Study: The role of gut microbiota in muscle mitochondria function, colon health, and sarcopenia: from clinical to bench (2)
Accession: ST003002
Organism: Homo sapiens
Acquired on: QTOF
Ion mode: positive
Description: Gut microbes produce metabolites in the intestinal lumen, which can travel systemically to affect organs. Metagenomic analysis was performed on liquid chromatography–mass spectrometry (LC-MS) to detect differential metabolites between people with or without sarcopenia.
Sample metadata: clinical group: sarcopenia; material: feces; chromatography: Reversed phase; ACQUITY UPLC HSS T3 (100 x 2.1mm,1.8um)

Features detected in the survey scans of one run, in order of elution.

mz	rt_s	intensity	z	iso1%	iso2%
426.7	242	7.8e2	-	-	-
273.2	242	6.9e2	-	-	-
475.2	242	4.2e2	-	-	-
519.2	242	1.9e3	1	25	-
912.5	242	5.2e2	-	-	-
94.0	242	4.1e2	-	-	-
195.1	242	3.7e2	-	-	-
79.0	242	3.5e2	-	-	-
221.1	242	2.8e2	-	-	-
556.8	243	6.5e2	-	-	-
467.8	243	4.9e2	-	-	-
229.1	243	3.5e2	-	-	-
553.8	243	2.0e3	-	-	-
575.3	243	1.7e3	1	25	-
554.3	243	1.2e3	-	-	-
575.8	243	7.8e2	-	-	-
404.7	243	5.9e2	-	-	-
401.8	244	2.4e3	-	-	-
404.2	244	1.9e3	-	-	-
406.2	244	1.8e3	-	-	-
573.3	244	1.6e3	-	-	-
392.7	244	1.2e3	-	-	-
556.3	244	1.2e3	-	-	-
411.7	244	9.6e2	-	-	-
395.2	244	8.9e2	-	-	-
414.2	244	6.6e2	-	-	-
406.7	244	6.0e2	-	-	-
412.2	244	5.0e2	-	-	-
130.1	244	2.0e3	-	-	-
780.5	244	1.7e3	1	36	-
785.4	244	8.0e2	-	-	-
222.1	244	7.9e2	-	-	-
244.0	244	6.8e2	-	-	-
176.1	244	6.0e2	-	-	-
206.1	244	3.8e2	-	-	-
611.3	245	1.8e3	-	-	-
435.2	245	4.6e2	-	-	-
433.2	245	4.6e2	-	-	-
443.8	245	2.1e3	-	-	-
446.3	245	1.7e3	-	-	-
